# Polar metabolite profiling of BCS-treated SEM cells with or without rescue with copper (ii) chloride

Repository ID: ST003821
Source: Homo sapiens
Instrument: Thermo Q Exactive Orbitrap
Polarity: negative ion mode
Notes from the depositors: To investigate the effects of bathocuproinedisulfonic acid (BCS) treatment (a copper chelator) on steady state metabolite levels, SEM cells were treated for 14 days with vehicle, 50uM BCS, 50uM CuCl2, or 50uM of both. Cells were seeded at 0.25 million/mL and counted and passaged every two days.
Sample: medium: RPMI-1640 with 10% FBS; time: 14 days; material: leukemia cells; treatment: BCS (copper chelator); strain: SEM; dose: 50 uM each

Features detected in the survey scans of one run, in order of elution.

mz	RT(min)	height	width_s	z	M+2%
129.039	9.16	1.1e5	10	-	-
236.988	9.16	1.1e5	22	-	-
142.999	9.16	1.1e5	28	-	-
273.025	9.19	1.1e6	17	-	-
253.057	9.19	7.7e5	13	1	-
186.004	9.19	5.0e5	13	-	-
171.030	9.19	4.9e5	27	-	-
193.035	9.19	4.5e5	16	-	-
371.064	9.19	3.7e5	15	1	-
497.095	9.19	2.6e5	9	1	-
313.057	9.19	2.2e5	21	-	-
112.986	9.19	1.6e5	40	-	-
125.036	9.19	1.3e5	10	-	-
199.134	9.19	1.3e5	34	-	-
183.018	9.19	1.3e5	7	-	-
427.091	9.19	1.2e5	12	-	-
356.999	9.19	1.1e5	25	-	-
200.174	9.19	1.0e5	21	-	-
118.041	9.19	9.7e4	6	-	-
427.036	9.20	3.0e5	12	-	-
425.073	9.20	1.0e5	13	-	-
662.104	9.21	2.1e6	10	1	-
540.053	9.21	9.5e5	10	1	4
218.067	9.21	6.5e5	9	-	-
214.049	9.21	5.5e5	9	-	-
200.057	9.21	1.9e5	13	-	-
229.986	9.21	1.1e5	9	-	-
505.013	9.23	3.2e5	12	1	9
243.015	9.23	1.3e6	11	1	1
114.020	9.23	4.6e5	18	-	-
295.067	9.23	2.5e5	25	-	-
351.038	9.23	2.1e5	44	-	-
317.052	9.23	2.0e5	43	-	-
299.098	9.25	3.0e5	7	-	-
289.056	9.26	3.8e5	28	-	-
185.009	9.26	2.2e5	19	-	-
373.079	9.26	1.8e5	12	-	-
259.977	9.26	1.3e5	34	-	-
405.030	9.26	1.2e5	14	-	-
111.045	9.26	1.0e5	18	-	-
225.062	9.26	9.8e4	9	-	-
435.107	9.28	1.2e5	11	-	-
257.030	9.28	1.4e6	25	-	-
251.041	9.28	6.0e5	29	1	-
233.971	9.28	5.1e5	17	-	-
379.089	9.28	3.6e5	27	-	-
229.047	9.28	1.8e5	9	-	-
271.987	9.28	1.6e5	10	-	-
563.950	9.28	1.5e5	15	1	16
291.072	9.28	1.4e5	18	-	-
453.101	9.30	2.4e5	9	1	-
467.067	9.30	1.6e5	16	-	-
375.057	9.30	1.4e5	45	-	-
341.109	9.30	1.0e5	12	-	-
113.036	9.31	9.2e5	12	-	-
153.028	9.31	4.3e5	13	-	-
285.082	9.31	2.7e5	8	-	-
333.084	9.31	2.5e5	10	-	-
195.030	9.31	2.2e5	33	-	-
345.058	9.33	1.3e5	19	-	-
117.056	9.33	1.0e5	13	-	-
110.991	9.33	9.6e4	34	-	-
223.046	9.36	3.2e5	19	-	-
155.035	9.36	1.6e5	40	-	-
258.034	9.38	1.7e5	24	1	-
198.954	9.38	1.6e5	43	-	-
99.045	9.38	1.1e5	34	-	-
171.066	9.41	2.9e5	394	-	-
145.051	9.41	2.6e5	189	-	-
231.062	9.41	2.5e5	13	-	-
258.921	9.41	1.3e5	11	-	-
155.072	9.41	1.1e5	39	-	-
170.028	9.41	9.8e4	16	-	-
387.058	9.43	2.3e5	25	1	-
343.031	9.43	1.5e5	19	-	-
169.014	9.43	3.6e5	13	-	-
199.025	9.43	2.9e5	56	-	-
266.999	9.43	2.5e5	15	-	-
300.082	9.43	9.8e4	5	-	-
72.993	9.43	9.8e4	15	-	-
351.094	9.46	2.9e5	12	1	-
396.970	9.46	2.4e5	7	-	-
422.004	9.46	1.9e5	9	-	-
278.060	9.46	1.5e5	40	-	-
562.057	9.46	1.2e5	12	-	-
197.009	9.46	1.0e5	6	-	-
332.060	9.48	1.5e5	12	-	-
460.960	9.48	8.7e5	7	1	9
169.026	9.48	4.5e5	12	-	-
159.041	9.48	3.6e5	36	-	-
682.133	9.48	3.4e5	12	-	-
230.986	9.48	1.8e5	12	-	-
184.979	9.48	1.6e5	12	-	-
239.020	9.48	1.5e5	27	-	-
175.025	9.48	1.5e5	12	-	-
373.042	9.48	1.1e5	16	-	-
339.959	9.48	9.9e4	12	-	-
344.977	9.50	4.1e5	18	1	-
625.952	9.50	3.0e5	10	1	-
399.012	9.50	2.0e5	6	-	-
259.057	9.50	1.6e5	11	-	-
403.942	9.50	1.1e5	7	-	-
277.057	9.51	1.4e6	39	-	-
149.024	9.51	6.2e5	28	-	-
333.047	9.51	6.2e5	15	1	-
255.015	9.51	6.0e5	24	1	-
211.025	9.51	5.7e5	12	-	-
185.987	9.51	4.8e5	10	-	-
363.038	9.51	4.1e5	21	-	-
146.092	9.51	4.1e5	12	-	-
535.027	9.51	4.0e5	18	1	20
146.037	9.51	3.6e5	9	-	-
243.062	9.51	3.5e5	9	-	-
167.035	9.51	2.8e5	37	-	-
301.057	9.51	2.6e5	20	-	-
185.969	9.51	2.4e5	33	-	-
389.074	9.51	1.9e5	39	-	-
299.041	9.51	1.9e5	19	-	-
158.127	9.51	1.8e5	218	-	-
139.004	9.51	1.5e5	18	-	-
401.074	9.51	1.5e5	14	-	-
274.057	9.51	1.4e5	12	-	-
246.034	9.51	1.3e5	9	-	-
416.947	9.51	1.3e5	30	-	-
126.020	9.51	1.1e5	13	-	-
433.063	9.51	1.1e5	4	-	-
113.061	9.51	1.1e5	43	-	-
253.035	9.51	1.1e5	7	-	-
169.051	9.51	1.1e5	9	-	-
362.041	9.51	1.0e5	18	-	-
360.056	9.51	1.0e5	12	-	-
343.980	9.51	1.0e5	15	-	-
405.067	9.53	1.8e5	16	-	-
279.036	9.53	1.7e5	24	-	-
683.136	9.53	9.8e4	12	-	-
265.057	9.53	5.0e5	32	-	-
341.052	9.53	3.9e5	15	1	-
292.068	9.53	3.5e5	9	-	-
265.083	9.53	3.3e5	9	-	-
177.041	9.53	3.2e5	13	-	-
272.089	9.53	3.1e5	46	-	-
319.067	9.53	2.8e5	15	-	-
250.020	9.53	2.8e5	10	-	-
294.994	9.53	2.4e5	13	-	-
353.036	9.53	2.2e5	8	-	-
233.030	9.53	1.9e5	21	-	-
141.019	9.53	1.8e5	28	-	-
359.044	9.53	1.7e5	8	-	-
123.045	9.53	1.6e5	22	-	-
137.036	9.53	1.5e5	61	-	-
135.971	9.53	1.5e5	46	-	-
220.147	9.53	1.4e5	6	-	-
399.058	9.53	1.4e5	12	-	-
157.014	9.53	1.4e5	22	-	-
357.047	9.53	1.3e5	13	-	-
281.052	9.53	1.3e5	44	-	-
329.060	9.53	1.2e5	13	-	-
249.025	9.53	1.1e5	14	-	-
103.040	9.53	1.1e5	48	-	-
345.046	9.53	1.1e5	16	-	-
168.028	9.56	1.6e6	15	-	-
409.099	9.56	9.7e5	39	-	-
229.035	9.56	6.9e5	24	1	-
147.043	9.56	6.2e5	10	-	-
228.051	9.56	3.5e5	9	-	-
108.042	9.56	3.4e5	15	-	-
361.078	9.56	2.9e5	13	1	-
241.036	9.56	2.8e5	13	-	-
250.093	9.56	2.6e5	9	-	-
365.073	9.56	2.6e5	10	-	-
357.134	9.56	2.5e5	9	-	-
319.079	9.56	2.3e5	12	1	-
326.073	9.56	2.2e5	13	1	-
232.046	9.56	2.0e5	13	-	-
227.067	9.56	2.0e5	6	-	-
189.041	9.56	1.9e5	24	-	-
321.096	9.56	1.9e5	10	-	-
327.997	9.56	1.9e5	8	-	-
139.040	9.56	1.8e5	46	-	-
397.989	9.56	1.8e5	4	-	-
207.051	9.56	1.7e5	15	-	-
381.104	9.56	1.6e5	9	-	-
320.011	9.56	1.5e5	10	-	-
274.029	9.56	1.5e5	11	-	-
349.020	9.56	1.5e5	10	-	-
334.059	9.56	1.5e5	15	-	-
321.047	9.56	1.5e5	23	-	-
276.073	9.56	1.4e5	9	-	-
232.925	9.56	1.4e5	6	-	-
359.062	9.56	1.3e5	37	-	-
321.083	9.56	1.1e5	6	-	-
248.078	9.56	1.1e5	4	-	-
256.046	9.56	1.1e5	12	-	-
354.056	9.56	9.6e4	4	-	-
323.042	9.58	4.0e5	12	1	-
372.971	9.58	3.4e5	13	1	7
377.073	9.58	3.1e5	22	-	-
407.084	9.58	2.6e5	19	-	-
345.083	9.58	2.0e5	11	-	-
342.961	9.58	1.3e5	11	-	-
